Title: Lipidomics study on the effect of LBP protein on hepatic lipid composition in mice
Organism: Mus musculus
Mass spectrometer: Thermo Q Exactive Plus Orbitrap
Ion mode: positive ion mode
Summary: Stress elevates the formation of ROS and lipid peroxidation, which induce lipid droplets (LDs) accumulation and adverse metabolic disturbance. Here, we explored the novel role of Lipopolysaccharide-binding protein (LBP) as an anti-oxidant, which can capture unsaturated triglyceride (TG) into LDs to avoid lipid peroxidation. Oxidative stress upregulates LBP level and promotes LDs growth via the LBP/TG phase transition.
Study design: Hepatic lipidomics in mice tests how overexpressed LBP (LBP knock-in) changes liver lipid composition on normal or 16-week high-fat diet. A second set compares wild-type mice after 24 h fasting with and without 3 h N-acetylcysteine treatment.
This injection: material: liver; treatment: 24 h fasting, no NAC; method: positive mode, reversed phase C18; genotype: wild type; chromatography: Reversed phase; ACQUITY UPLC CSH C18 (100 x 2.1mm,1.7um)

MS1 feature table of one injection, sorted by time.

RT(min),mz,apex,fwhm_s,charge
17.64,225.1967,9.2e5,15,-
17.64,832.5843,8.6e5,17,-
17.64,224.1891,8.0e5,8,-
17.64,337.2730,7.9e5,28,-
17.64,218.9503,7.8e5,15,-
17.64,573.4870,7.8e5,7,-
17.64,339.2891,7.7e5,6,-
17.64,686.5710,7.6e5,17,-
17.64,790.5371,7.5e5,6,-
17.64,660.5545,7.4e5,22,-
17.64,659.5446,6.9e5,11,-
17.64,926.7359,6.9e5,17,-
17.64,834.7538,6.3e5,23,-
17.64,218.4460,6.1e5,23,-
17.64,826.7750,5.7e5,17,-
17.64,224.9441,5.6e5,10,-
17.64,549.4868,5.6e5,28,-
17.64,224.6989,5.6e5,12,-
17.64,225.2028,5.6e5,17,-
17.64,438.2971,5.6e5,10,-
17.65,968.9029,3.2e6,12,1
17.65,301.2285,1.9e6,11,-
17.68,1127.0598,5.8e6,5,1
17.68,860.8416,3.7e6,5,1
17.68,886.8570,3.0e6,5,1
17.68,808.8106,1.6e6,5,-
17.68,865.8042,1.0e6,169,-
17.70,970.9177,3.5e6,8,1
17.70,1038.9399,1.3e6,12,-
17.70,645.6176,1.1e6,6,-
17.70,923.8379,1.0e6,8,1
17.70,901.8538,8.9e5,6,-
17.72,944.9014,1.2e7,5,1
17.72,619.6020,6.8e6,5,1
17.72,565.5544,3.2e6,6,-
17.72,591.5707,2.4e6,7,-
17.72,974.9062,1.8e6,6,1
17.72,897.8211,1.8e6,9,-
17.72,1160.0578,1.7e6,9,1
17.72,1133.0404,1.7e6,6,1
17.72,1000.9247,1.2e6,5,1
17.72,647.6340,9.2e5,5,-
17.72,1187.0765,5.6e5,6,-
17.72,1003.9804,5.5e5,5,-
17.72,927.8693,5.4e5,5,-
17.74,593.5863,7.0e6,5,1
17.76,848.8367,1.1e6,6,-
17.76,897.7287,9.0e5,43,-
17.76,876.8763,8.3e5,10,-
17.76,1020.9324,7.9e5,5,1
17.76,822.8249,6.3e5,5,-
17.78,1040.9560,1.6e6,7,1
17.78,996.9315,1.4e6,9,1
17.78,1347.2388,7.3e5,13,-
17.80,988.9247,9.8e6,7,1
17.80,862.8574,6.1e6,11,1
17.80,1014.9408,3.4e6,8,1
17.80,937.8951,2.0e6,6,-
17.80,1066.9684,2.0e6,5,-
17.80,933.9045,6.9e5,5,-
17.85,1194.1116,1.2e6,5,-
17.85,881.8704,9.1e5,5,-
17.87,791.6679,2.2e6,6,1
17.87,888.8723,2.1e6,6,1
17.87,1165.0761,1.7e6,4,1
17.87,369.3508,1.6e6,6,-
17.87,1092.9772,1.1e6,8,1
17.87,864.8656,1.0e6,8,-
17.87,869.8488,5.8e5,5,-
17.89,1049.9237,3.8e6,4,1
17.89,972.9313,3.1e6,8,1
17.89,619.6021,2.5e6,6,1
17.89,836.8406,1.2e6,5,-
17.89,1179.0990,9.8e5,8,1
17.89,535.4292,9.2e5,5,-
17.89,976.9232,9.2e5,6,1
17.89,1080.9881,8.4e5,4,1
17.89,998.9432,8.3e5,6,1
17.89,1002.9385,8.0e5,6,-
17.89,1071.9067,7.9e5,5,-
17.89,1095.9868,7.9e5,5,-
17.89,1028.9560,6.0e5,5,-
17.91,1066.9512,1.3e7,6,1
17.91,1151.0437,2.7e6,6,1
17.91,593.5862,2.2e6,6,1
17.91,647.6332,2.0e6,5,1
17.91,1004.9942,8.2e5,4,-
17.93,894.8828,1.2e7,5,1
17.93,621.6173,3.0e6,5,1
17.93,1119.0007,6.6e5,9,-
17.95,793.6830,2.2e6,12,1
17.97,1095.0041,6.0e6,4,1
17.97,990.9392,2.4e6,6,1
17.97,1016.9549,1.7e6,6,1
17.97,1042.9711,1.6e6,6,1
17.97,876.8756,1.0e6,5,-
17.97,1271.0850,7.6e5,6,1
17.97,1246.0724,6.7e5,8,-
18.00,916.8317,1.4e6,109,-
18.00,935.9194,1.0e6,7,-
18.00,1191.0964,8.0e5,6,1
18.00,874.8830,6.8e5,26,-
18.02,890.8874,2.6e6,7,1
18.02,908.8985,1.6e6,5,-
18.04,1261.1688,3.8e6,5,1
18.04,1121.0182,1.2e6,7,1
18.04,1083.0037,9.4e5,6,-
18.04,1000.9622,9.3e5,6,-
18.06,974.9474,4.9e6,5,1
18.06,1109.0193,2.0e6,5,1
18.06,647.6334,9.5e5,4,-
18.08,948.9311,5.1e6,5,1
18.08,944.8614,4.2e6,38,1
18.08,1246.1576,3.2e6,5,1
18.08,316.0424,2.0e6,4,-
18.08,315.7917,2.0e6,4,2
18.08,1147.0341,1.5e6,5,1
18.08,1234.1436,9.8e5,4,-
18.08,315.8030,7.5e5,5,-
18.08,941.8322,6.6e5,17,-
18.10,922.9144,3.7e6,5,1
18.10,942.8470,2.7e6,59,1
18.10,301.2240,1.3e6,21,-
18.10,891.8190,1.2e6,146,-
18.10,971.8801,8.3e5,29,1
18.10,1004.8617,7.3e5,12,-
18.10,967.8500,6.1e5,23,-
18.12,1097.0206,8.7e6,5,1
18.12,1071.0049,5.0e6,5,1
18.12,1151.0458,3.9e6,5,1
18.12,1068.9575,2.9e6,5,-
18.12,1049.9250,1.7e6,5,1
18.12,1273.0973,7.3e5,5,1
18.15,1123.0356,1.2e7,5,1
18.15,1173.0461,7.0e5,12,-
18.21,1329.2315,4.3e6,5,1
18.21,1111.0344,2.8e6,4,1
18.21,1002.9775,1.6e6,5,1
18.21,1085.0191,1.6e6,5,1
18.21,1149.0506,1.2e6,8,1
18.23,976.9660,2.4e6,4,-
18.23,1175.0613,6.0e5,15,1
18.26,1066.9516,1.3e7,5,1
18.26,1151.0482,9.5e6,4,1
18.26,963.9125,8.5e6,147,-
18.26,948.8921,7.8e6,147,-
18.26,946.8764,5.1e6,147,1
18.26,1314.2214,3.1e6,4,1
18.26,1137.0336,3.1e6,6,1
18.26,333.0576,2.1e6,4,-
18.26,332.8069,2.1e6,4,2
18.26,968.8607,1.2e6,33,-
18.26,950.9456,1.1e6,5,-
18.26,970.8761,1.1e6,83,-
18.26,1177.0758,7.2e5,12,1
18.26,1007.8812,5.3e5,24,-
18.27,1125.0508,1.2e7,5,1
18.27,1099.0351,7.7e6,5,1
18.27,1073.0198,2.0e6,5,1
18.34,1113.0526,1.5e6,7,1
18.34,1140.0695,1.2e6,4,-
18.34,1087.0348,7.4e5,4,-
18.36,864.8001,1.8e6,170,-
18.38,866.8101,5.2e5,47,-
18.41,1127.0657,6.4e6,5,1
18.41,1153.0823,5.6e6,5,1
18.41,1101.0504,3.8e6,5,1
18.41,1094.9833,1.6e6,8,-
18.41,301.2295,8.3e5,8,-
18.41,1096.9892,6.8e5,4,-
18.41,256.2629,6.4e5,162,-
18.43,1179.0923,2.2e6,7,1
18.47,1115.0611,6.8e5,12,-
18.50,1141.0806,7.7e5,5,-
18.50,1167.0954,6.1e5,8,1
18.52,764.5728,2.7e6,195,-
18.52,968.7667,5.2e5,111,-
18.54,1155.0983,3.0e6,5,1
18.54,920.8606,2.8e6,148,-
18.54,1181.1126,2.3e6,5,1
18.54,1129.0812,2.0e6,5,1
18.54,918.8469,1.9e6,159,-
18.56,1467.3719,8.5e6,5,1
18.56,1208.1316,7.1e5,4,-
18.67,1183.1281,1.2e6,9,-
18.69,1209.1433,1.0e6,5,-
18.71,1535.4352,1.6e6,5,-
18.76,301.2244,7.6e5,16,-
18.78,876.8994,6.3e5,123,-
18.80,1389.2893,2.0e6,5,1
18.80,1506.3520,1.2e6,4,1
18.84,282.2785,1.3e6,204,-
18.84,1455.3350,9.6e5,5,1
18.89,1481.3510,1.5e6,8,1
18.93,1548.4014,1.8e6,5,-
18.93,1392.3075,9.7e5,4,-
18.93,297.2417,5.5e5,160,-
18.96,1457.3513,1.1e7,5,1
18.96,1573.4139,3.4e6,5,1
18.96,1431.3337,9.6e5,4,1
18.96,1365.2884,7.8e5,5,1
18.98,338.3408,9.1e5,190,-
18.98,976.9251,6.4e5,79,-
19.00,1523.3990,2.8e6,5,1
19.05,1549.4132,4.3e6,5,1
19.07,1615.4606,1.3e6,4,1
19.09,1459.3666,4.5e6,5,1
19.12,1433.3515,4.0e6,5,1
19.12,1499.3977,3.2e6,5,1
19.12,1641.4758,2.4e6,5,1
19.12,1553.4351,8.1e5,7,1
19.14,1591.4607,2.5e6,5,1
19.20,1617.4757,3.6e6,5,1
19.22,217.1067,9.2e5,180,-
19.25,1462.3857,6.9e5,4,-
19.27,1567.4591,2.3e6,5,1
19.27,210.0791,9.0e5,137,-
19.27,453.2277,8.1e5,121,-
19.27,1621.4971,7.7e5,8,1
19.27,239.2243,7.4e5,77,-
19.27,1710.5446,6.9e5,5,1
19.29,301.2239,7.2e5,20,-
19.36,1685.5404,8.8e5,5,1
19.40,1595.4912,1.3e7,5,1
19.40,964.9171,3.2e6,148,-
19.40,1530.4482,2.8e6,5,1
19.42,1569.4762,8.4e6,5,1
19.42,1661.5389,4.2e6,5,1
19.42,439.2123,6.3e5,96,-
19.58,1663.5523,2.2e6,7,1
19.58,1598.5110,1.9e6,5,1
19.60,1637.5394,2.0e6,5,1
19.60,1729.6035,6.3e5,5,1
19.62,391.2834,8.5e5,189,-
19.66,879.8987,5.4e5,12,-
19.71,301.2311,5.4e5,13,-
19.79,893.8347,9.6e5,157,-
19.79,301.2231,6.6e5,23,-
19.81,878.7158,6.6e5,131,-
19.90,751.5605,5.3e5,138,-
19.95,921.8634,1.9e6,148,-
19.97,279.1584,6.6e5,159,-
20.10,892.8309,1.6e6,159,-
20.10,876.6994,6.2e5,145,-
20.20,878.8548,8.5e5,10,-
20.23,879.9181,6.0e5,127,-
20.26,876.8407,7.4e5,13,1
20.29,878.9140,9.1e5,13,-
20.29,301.2280,6.6e5,21,-
20.29,876.8773,6.1e5,13,-
20.33,919.8482,1.6e6,162,-
20.33,750.5581,1.0e6,191,-
20.35,210.1332,8.5e5,28,-
20.37,883.7694,6.2e6,63,-
20.39,882.7582,2.6e6,59,-
20.42,761.5861,7.3e5,7,-
20.44,1469.0163,1.2e6,13,1
20.44,1467.0043,1.1e6,13,1
20.48,899.7423,2.3e6,15,1
20.48,897.7271,2.0e6,19,1
20.52,232.1152,1.3e6,27,-
20.69,430.9132,6.4e5,19,-
20.71,226.9511,9.6e5,21,-
20.71,498.9005,5.2e5,18,-
20.83,922.7825,1.2e7,8,1
20.83,924.7980,1.1e7,9,1
20.83,848.7682,1.1e7,19,1
20.83,870.7538,9.7e6,8,1
20.83,926.8136,9.1e6,20,1
20.83,920.7673,8.4e6,8,1
20.83,928.8282,6.7e6,20,1
20.83,846.7531,6.2e6,9,1
20.83,879.7389,6.1e6,13,1
20.83,850.7824,5.7e6,19,1
20.83,877.7263,5.3e6,19,1
20.83,948.7986,4.6e6,19,1
20.83,950.8136,4.3e6,8,1
20.83,894.7527,4.0e6,8,1
20.83,903.7414,3.6e6,17,1
20.83,946.7813,3.5e6,8,1
20.83,905.7551,3.1e6,17,1
20.83,952.8285,2.3e6,9,1
20.83,844.7380,2.3e6,8,1
20.83,901.7284,2.2e6,19,-
20.83,944.7657,2.0e6,19,1
20.83,917.6959,2.0e6,20,-
20.83,930.7711,1.9e6,16,1
20.83,868.7383,1.9e6,8,1
20.83,932.7878,1.9e6,8,1
20.83,916.7902,1.8e6,16,1
20.83,636.5558,1.6e6,16,1
20.83,914.7747,1.5e6,16,1
20.83,927.7409,1.5e6,9,1
20.83,956.8611,1.4e6,9,1
20.83,929.7564,1.3e6,16,-
20.83,575.5021,1.2e6,17,1
20.83,918.7498,1.2e6,7,-
20.83,599.5031,1.2e6,8,1
20.83,820.7368,1.2e6,8,1
20.83,888.7596,1.1e6,16,1
20.83,875.7078,1.1e6,9,1
20.83,974.8127,1.1e6,9,1
20.83,601.5190,1.1e6,19,1
20.83,853.7241,1.1e6,19,-
20.83,918.8061,1.1e6,25,1
20.83,891.6802,1.0e6,11,-
20.83,577.5181,9.5e5,17,1
20.83,909.7112,9.2e5,11,1
20.83,976.8284,8.5e5,9,1
20.83,972.7962,8.2e5,27,1
20.83,925.7260,8.1e5,9,-
20.83,907.6972,8.1e5,5,1
20.83,956.7887,7.9e5,20,1
20.83,958.8030,7.3e5,25,1
20.83,842.7224,6.9e5,8,1
20.83,822.7510,6.9e5,20,1
20.83,886.7892,6.8e5,8,-
20.83,851.7120,6.7e5,9,1
20.83,940.7901,6.7e5,21,1
20.83,888.8018,6.7e5,5,1
20.83,860.7697,6.7e5,8,1
20.83,970.7795,6.6e5,8,1
20.83,892.7374,6.6e5,5,-
20.83,818.7216,6.5e5,17,1
20.83,886.7434,6.3e5,8,-
20.83,218.6924,6.3e5,8,-
20.83,942.8068,5.9e5,24,-
20.83,968.7673,5.8e5,10,1
20.83,912.7613,5.7e5,16,-
20.83,944.8642,5.7e5,11,1
20.83,933.7157,5.4e5,7,-
20.83,960.8163,5.3e5,8,1
20.83,942.8480,5.2e5,7,-
20.85,895.7115,4.8e6,20,-
20.85,919.7105,2.4e6,19,-
20.85,921.7248,1.6e6,20,1
20.89,893.6969,4.4e6,19,1
20.89,943.7096,1.1e6,20,-
20.89,891.7790,6.8e5,17,1
20.89,867.6803,5.8e5,19,-
20.92,941.6966,1.0e6,20,1
20.92,923.7394,7.1e5,19,-
20.92,945.7224,5.6e5,20,-
20.96,768.5524,7.6e6,8,1
20.96,834.5993,7.0e6,7,1
20.96,764.5209,4.9e6,7,1
20.96,813.6829,3.8e6,7,1
20.96,734.5683,3.7e6,7,1
20.96,792.5519,3.3e6,8,1
20.96,756.5526,2.8e6,7,1
20.96,787.6651,2.2e6,8,1
20.96,832.5836,2.2e6,5,1
20.96,780.5518,1.9e6,5,1
20.96,815.6967,1.9e6,8,1
20.96,740.5218,1.8e6,8,1
20.96,744.5528,1.5e6,7,1
20.96,703.5740,1.3e6,7,1
20.96,904.5886,1.3e6,7,1
20.96,890.7752,1.2e6,17,-
20.96,788.5440,1.1e6,5,1
20.96,496.3390,1.1e6,7,1
20.96,716.5210,1.0e6,5,1
20.96,804.5515,1.0e6,7,1
20.96,774.5631,1.0e6,5,1
20.96,828.5443,9.3e5,5,1
20.96,830.5625,9.0e5,8,-
20.96,627.5347,8.7e5,11,1
20.96,772.5479,8.4e5,8,1
20.96,742.5357,7.5e5,7,1
20.96,801.6826,7.1e5,5,1
20.96,822.5620,7.1e5,7,1
20.96,708.5107,6.7e5,16,-
20.96,798.5621,6.2e5,8,-
20.96,811.6661,6.1e5,7,-
20.96,852.5365,5.9e5,5,-
20.96,524.3698,5.5e5,8,-
20.96,732.5514,5.5e5,8,-
20.96,800.5779,5.4e5,11,-
20.96,854.5511,5.3e5,4,-
20.98,301.2283,7.0e5,7,-
20.98,812.5433,6.8e5,20,1
20.98,648.6283,6.6e5,13,1
21.03,918.7005,1.1e6,20,-
21.05,896.7158,2.6e6,20,-
21.05,920.7152,1.4e6,19,-
21.05,869.6971,8.7e5,30,1
21.05,944.7135,6.8e5,7,-
21.76,782.5685,9.8e6,5,1
21.76,758.5687,6.6e6,7,1
21.76,496.3391,1.7e6,5,-
21.76,608.3920,9.0e5,7,-
21.76,787.6033,8.6e5,8,-
21.76,788.5433,5.2e5,5,-
21.78,756.5530,2.3e6,4,1
21.78,832.5850,9.8e5,7,1
21.78,703.5746,7.1e5,7,-
21.78,780.5530,6.1e5,4,1
21.85,879.7395,9.7e5,33,-
21.85,895.7128,8.4e5,35,-
21.87,877.7257,8.8e5,63,-
